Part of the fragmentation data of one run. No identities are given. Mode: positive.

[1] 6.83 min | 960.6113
• 184.0726[47]
• 187.0878[4]
• 339.2915[32]
• 340.2908[12]
• 442.3557[14]
• 442.3967[4]
• 443.3640[8]
• 480.3032[12]
• 485.2638[9]
• 522.3548[100]
• 523.3550[16]
• 541.3333[7]
• 544.3380[52]
• 544.4638[6]
• 545.3384[18]
• 633.3665[4]
• 765.4767[4]
• 778.7525[5]
• 802.0005[8]
• 815.4262[4]
• 842.2187[5]
• 908.5856[5]

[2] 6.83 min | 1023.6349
• 184.0741[35]
• 185.0749[10]
• 186.0714[5]
• 264.2677[8]
• 265.2599[5]
• 282.2680[7]
• 339.2875[10]
• 485.2622[15]
• 496.3435[10]
• 498.3443[9]
• 504.3404[11]
• 505.3444[7]
• 520.5065[22]
• 521.5110[11]
• 522.3550[57]
• 523.3572[22]
• 524.3640[11]
• 540.5451[5]
• 544.3356[100]
• 545.3342[24]
• 546.3694[6]
• 1018.7134[9]

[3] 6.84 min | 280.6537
• 98.9883[17]
• 104.1074[26]
• 125.0008[47]
• 136.9291[11]
• 149.0120[8]
• 156.9554[7]
• 162.9442[21]
• 166.0636[7]
• 167.0245[19]
• 172.9525[16]
• 180.9618[13]
• 181.0271[15]
• 184.0732[100]
• 190.9621[11]
• 198.9656[10]
• 208.9792[7]
• 210.9705[10]
• 216.9785[25]
• 223.0999[10]
• 228.9782[7]
• 240.0976[62]
• 241.1076[9]

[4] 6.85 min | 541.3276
• 86.0953[3]
• 104.1062[5]
• 146.9813[37]
• 184.0748[6]
• 240.0999[10]
• 241.1053[2]
• 339.2884[42]
• 340.2893[7]
• 361.2694[3]
• 372.1840[6]
• 475.2152[2]
• 485.2620[100]
• 486.2630[6]
• 511.7910[2]
• 541.3256[22]

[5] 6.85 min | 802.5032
• 120.0823[4]
• 184.0745[19]
• 288.1526[4]
• 339.2889[4]
• 381.0709[3]
• 389.2989[4]
• 485.2599[10]
• 486.2681[7]
• 511.7816[5]
• 522.3564[13]
• 536.3742[3]
• 541.3241[12]
• 541.8346[10]
• 542.3216[5]
• 543.3356[7]
• 544.3355[100]
• 545.3408[31]
• 546.3445[3]
• 609.3958[3]
• 625.8716[4]
• 666.0818[3]
• 802.5013[64]

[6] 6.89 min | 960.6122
• 339.2890[29]
• 340.2900[6]
• 419.2518[4]
• 462.2964[19]
• 463.3016[5]
• 480.3070[100]
• 481.3100[31]
• 482.3123[5]
• 482.3587[18]
• 483.3575[4]

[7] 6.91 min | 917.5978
• 104.1069[7]
• 266.2849[5]
• 284.2932[4]
• 308.2940[3]
• 339.2880[32]
• 340.2948[7]
• 419.2535[4]
• 420.2869[4]
• 438.2981[54]
• 439.2994[13]
• 462.2954[22]
• 463.3018[5]
• 480.3066[94]
• 481.3079[27]
• 482.2526[2]
• 482.3590[100]
• 483.3608[18]
• 484.3681[4]
• 544.3328[9]
• 545.3387[2]

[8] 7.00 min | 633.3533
• 94.0723[7]
• 97.0636[7]
• 120.0811[9]
• 138.0542[21]
• 138.0732[17]
• 142.1041[8]
• 166.0727[7]
• 168.0633[8]
• 174.0264[7]
• 194.1162[10]
• 227.1753[10]
• 264.2655[15]
• 314.0715[7]
• 366.1380[19]
• 450.3299[7]
• 467.3575[8]
• 494.3586[9]
• 499.7228[9]
• 542.2880[7]
• 586.3542[7]
• 631.3135[10]
• 633.3558[100]

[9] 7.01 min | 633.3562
• 122.1040[10]
• 136.0741[6]
• 173.1364[6]
• 184.0744[19]
• 186.0757[19]
• 209.0726[8]
• 255.2299[7]
• 264.2645[6]
• 267.2682[7]
• 273.0200[9]
• 279.0459[12]
• 307.1468[6]
• 325.0423[7]
• 361.2802[8]
• 366.1465[11]
• 399.6997[9]
• 420.2142[8]
• 480.3064[8]
• 489.3073[6]
• 542.2968[10]
• 608.3314[7]
• 633.3502[100]

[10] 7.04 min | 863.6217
• 184.0788[9]
• 264.2677[58]
• 265.2693[27]
• 282.2750[15]
• 485.2630[4]
• 490.4962[6]
• 502.4977[16]
• 503.5084[5]
• 504.5077[4]
• 520.5095[100]
• 521.5095[36]
• 522.3500[6]
• 522.5180[10]
• 523.5204[5]
• 530.3593[9]
• 544.3372[13]
• 594.3676[4]
• 633.3552[11]
• 844.6143[20]
• 845.6187[8]
• 847.6016[4]
• 861.4689[4]

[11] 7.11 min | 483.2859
• 95.0929[6]
• 104.1063[23]
• 121.0537[6]
• 145.9977[6]
• 176.9900[15]
• 184.0702[32]
• 211.0927[6]
• 216.9782[7]
• 313.2724[18]
• 339.2928[49]
• 356.2331[7]
• 363.2599[6]
• 365.2312[6]
• 365.2835[6]
• 388.2004[7]
• 406.7265[6]
• 425.2448[24]
• 443.2534[100]
• 444.2582[13]
• 472.3186[6]
• 480.3386[10]
• 481.3467[10]

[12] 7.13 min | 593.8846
• 104.1085[100]
• 149.0379[19]
• 184.0695[22]
• 200.1366[22]
• 203.1035[18]
• 219.1307[18]
• 263.1955[24]
• 283.2668[19]
• 294.1901[19]
• 305.1382[19]
• 324.1404[21]
• 337.1578[18]
• 339.1229[28]
• 352.2293[18]
• 376.2047[18]
• 384.2785[20]
• 392.2043[18]
• 471.3058[18]
• 487.2817[28]
• 539.5324[25]
• 544.3432[21]
• 591.9235[28]

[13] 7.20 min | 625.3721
• 101.0591[9]
• 111.1187[9]
• 168.0726[10]
• 230.1121[10]
• 238.9667[9]
• 239.0881[10]
• 243.0351[9]
• 252.2683[11]
• 264.2664[100]
• 265.2769[22]
• 267.1171[11]
• 283.0187[10]
• 309.1217[9]
• 366.1454[11]
• 388.1143[10]
• 487.2461[11]
• 502.5090[12]
• 512.3159[11]
• 540.0075[9]
• 616.3648[41]
• 622.0363[11]
• 623.0233[9]

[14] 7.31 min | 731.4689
• 86.0971[6]
• 87.0570[5]
• 120.0813[5]
• 184.0730[100]
• 200.1370[9]
• 211.2040[3]
• 233.1661[3]
• 237.1252[7]
• 240.2318[5]
• 261.1570[6]
• 268.2272[42]
• 269.2318[5]
• 338.2731[3]
• 382.2681[68]
• 383.2702[16]
• 450.3292[12]
• 451.3361[3]
• 467.3578[24]
• 468.3585[7]
• 495.3546[22]
• 496.3531[4]
• 642.4200[4]

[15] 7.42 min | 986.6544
• 197.1337[6]
• 211.0905[6]
• 341.3028[58]
• 342.3079[16]
• 366.1409[22]
• 368.3369[6]
• 433.9320[6]
• 443.2447[9]
• 464.3090[35]
• 465.3087[15]
• 476.3219[6]
• 482.3200[100]
• 483.3233[21]
• 484.3334[7]
• 524.3647[14]
• 525.3712[11]
• 643.3983[7]
• 723.5302[10]
• 725.0731[6]
• 742.5146[7]
• 953.6251[7]
• 984.6306[7]

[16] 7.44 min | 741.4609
• 81.0711[2]
• 120.0803[28]
• 121.0827[2]
• 145.0393[2]
• 149.1290[3]
• 184.0733[100]
• 185.0741[5]
• 203.1797[2]
• 235.1067[3]
• 279.1695[27]
• 303.0804[3]
• 310.1222[3]
• 320.1053[13]
• 321.1099[4]
• 338.1139[5]
• 361.2690[3]
• 445.2874[2]
• 469.2138[3]
• 470.2183[2]
• 599.4929[3]
• 603.5381[12]

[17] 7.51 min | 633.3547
• 138.0526[5]
• 168.0618[15]
• 178.1332[5]
• 184.0715[7]
• 197.0775[4]
• 235.1003[5]
• 253.1041[5]
• 261.0368[4]
• 279.0358[6]
• 303.0746[4]
• 319.2176[4]
• 366.1412[9]
• 382.2557[5]
• 451.7984[5]
• 471.8143[5]
• 486.2494[4]
• 520.5077[6]
• 552.3395[5]
• 598.6588[5]
• 624.8669[4]
• 625.8693[6]
• 633.3552[100]

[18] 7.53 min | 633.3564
• 138.0531[8]
• 139.0592[8]
• 254.1377[7]
• 264.2699[9]
• 266.2832[8]
• 279.0308[7]
• 355.1659[7]
• 366.1415[17]
• 367.1451[8]
• 380.2411[8]
• 381.0659[10]
• 431.1918[7]
• 450.7875[12]
• 451.3014[10]
• 471.7974[8]
• 493.2878[8]
• 520.5081[9]
• 521.5187[8]
• 542.3010[9]
• 558.4671[10]
• 561.3503[8]
• 633.3547[100]

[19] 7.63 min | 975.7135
• 184.0746[3]
• 204.0846[7]
• 262.2678[3]
• 264.2680[19]
• 265.2537[4]
• 366.1381[4]
• 466.3290[4]
• 508.3752[15]
• 510.2967[4]
• 510.3415[5]
• 510.3905[100]
• 511.3994[22]
• 512.4014[5]
• 579.3156[4]
• 612.5981[6]
• 613.6118[5]
• 630.6184[41]
• 631.6285[14]
• 632.6261[7]
• 649.6229[3]
• 954.7313[8]
• 955.7306[8]

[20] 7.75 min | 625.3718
• 126.0585[6]
• 168.0659[14]
• 209.0894[11]
• 212.1337[8]
• 231.2051[7]
• 262.2470[7]
• 264.2679[100]
• 273.1468[8]
• 281.0917[6]
• 282.2831[6]
• 283.2855[11]
• 311.1430[9]
• 317.0678[9]
• 343.1934[6]
• 358.0947[7]
• 487.2464[7]
• 503.5147[7]
• 504.5095[8]
• 520.5119[16]
• 574.6597[7]
• 616.3649[29]
• 617.3804[8]

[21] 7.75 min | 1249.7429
• 184.0811[6]
• 204.0930[6]
• 366.1384[14]
• 492.3305[9]
• 536.3463[6]
• 536.4070[8]
• 558.3989[6]
• 559.3821[8]
• 605.6573[5]
• 756.5501[6]
• 758.5633[7]
• 760.5972[30]
• 761.5895[17]
• 764.5588[6]
• 782.5814[8]
• 785.5790[5]
• 786.6051[6]
• 792.5859[6]
• 808.5721[10]
• 816.7855[7]
• 1247.2295[7]
• 1249.7363[100]

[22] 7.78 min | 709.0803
• 86.0992[6]
• 121.0783[6]
• 184.0727[58]
• 185.0725[11]
• 200.1361[13]
• 268.2230[25]
• 337.1611[8]
• 366.1356[7]
• 370.2617[6]
• 382.2693[23]
• 383.2660[15]
• 407.1942[7]
• 445.7180[6]
• 467.3662[16]
• 495.3505[9]
• 595.3470[7]
• 619.6644[6]
• 620.0170[9]
• 633.3483[6]
• 705.5946[10]
• 706.5524[10]
• 709.0823[100]

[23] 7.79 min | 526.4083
• 84.0818[3]
• 102.0917[16]
• 104.1071[4]
• 115.0361[4]
• 123.1175[12]
• 129.1094[2]
• 133.0592[2]
• 171.1399[2]
• 184.0748[7]
• 185.0781[3]
• 195.0996[2]
• 255.2310[45]
• 256.2367[9]
• 272.2633[3]
• 312.2886[100]
• 313.2914[23]
• 314.2911[3]
• 338.3045[5]
• 339.2932[4]
• 341.3024[8]
• 526.4073[7]

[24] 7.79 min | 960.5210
• 120.0840[24]
• 237.1214[100]
• 238.1229[22]
• 297.2442[12]
• 466.2085[12]
• 558.3864[12]
• 614.5826[14]
• 683.3080[9]
• 760.5805[9]
• 782.3861[16]
• 792.9118[11]
• 842.9432[11]
• 881.1368[17]
• 881.4966[13]
• 881.8300[9]
• 882.4462[14]
• 890.4972[18]
• 890.9944[9]
• 930.1685[10]
• 930.8362[14]
• 931.1678[9]
• 931.5006[11]

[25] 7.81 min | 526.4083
• 102.0899[9]
• 123.1170[8]
• 124.1244[2]
• 124.1360[2]
• 152.1460[2]
• 170.0915[2]
• 181.0759[2]
• 184.0701[3]
• 197.0755[4]
• 223.0918[3]
• 224.1185[2]
• 255.2306[46]
• 256.2336[5]
• 312.2882[100]
• 313.2948[11]
• 338.3033[6]
• 339.2935[8]
• 341.3102[6]
• 342.3027[6]
• 354.3016[4]
• 526.4067[11]

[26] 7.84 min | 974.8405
• 366.1387[11]
• 442.2105[7]
• 520.5120[9]
• 612.6035[7]
• 628.5922[7]
• 630.6186[100]
• 631.6218[65]
• 632.6251[32]
• 648.6249[25]
• 731.2726[8]
• 792.6719[8]
• 890.8190[13]
• 954.7244[40]
• 955.5221[7]
• 955.7184[13]
• 955.7714[14]
• 956.7220[18]
• 972.4854[13]
• 972.7682[7]
• 972.8317[25]
• 973.1757[21]
• 974.8496[15]

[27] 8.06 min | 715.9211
• 126.0731[4]
• 138.0520[9]
• 144.0643[4]
• 168.0623[5]
• 184.0737[85]
• 185.0820[5]
• 186.0708[9]
• 199.1769[4]
• 204.0871[39]
• 211.0672[4]
• 337.2741[32]
• 338.2821[7]
• 339.2818[6]
• 366.1371[10]
• 520.5082[5]
• 521.5154[11]
• 573.5284[6]
• 575.4980[27]
• 576.5082[12]
• 577.5165[100]
• 578.5234[24]
• 682.5673[10]

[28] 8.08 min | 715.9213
• 86.0973[7]
• 96.0443[7]
• 126.0561[8]
• 138.0532[7]
• 145.0678[9]
• 151.1492[9]
• 184.0723[100]
• 185.0767[6]
• 186.0753[12]
• 204.0859[29]
• 239.2418[6]
• 337.2728[35]
• 338.2782[8]
• 339.2978[8]
• 366.1386[22]
• 378.2735[10]
• 405.3146[6]
• 520.5115[9]
• 575.5010[18]
• 576.5080[9]
• 577.5188[97]
• 578.5126[14]

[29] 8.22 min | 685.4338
• 123.0458[2]
• 137.9346[2]
• 138.0555[7]
• 146.9833[2]
• 168.0707[3]
• 184.0727[9]
• 185.0794[2]
• 193.0784[2]
• 204.0881[3]
• 264.2751[9]
• 266.1020[2]
• 335.2372[2]
• 403.2889[2]
• 505.3180[2]
• 520.5001[4]
• 551.3369[2]
• 553.3395[3]
• 609.3824[3]
• 663.9046[2]
• 665.4633[3]
• 683.3804[2]
• 685.4348[100]

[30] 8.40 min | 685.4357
• 123.0325[4]
• 123.0785[3]
• 130.1593[4]
• 137.0505[3]
• 138.0541[10]
• 164.0787[3]
• 168.0641[4]
• 184.0732[50]
• 186.0854[5]
• 264.2686[16]
• 266.2738[3]
• 267.1320[3]
• 293.1743[4]
• 322.1682[4]
• 339.0970[4]
• 366.1507[3]
• 496.2809[9]
• 552.3318[4]
• 553.3368[4]
• 608.4094[6]
• 670.6254[3]
• 685.4365[100]

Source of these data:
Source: Homo sapiens
Mass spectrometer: maXis
Study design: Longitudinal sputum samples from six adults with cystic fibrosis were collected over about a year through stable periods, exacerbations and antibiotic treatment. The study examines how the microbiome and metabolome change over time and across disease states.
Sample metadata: extract: ethyl acetate and methanol; method: Bruker maXis Impact II, C18 reversed-phase LC-MS/MS; material: sputum; clinical group: cystic fibrosis
Title: Longitudinal CF Sputum Samples
Tags: Cystic Fibrosis
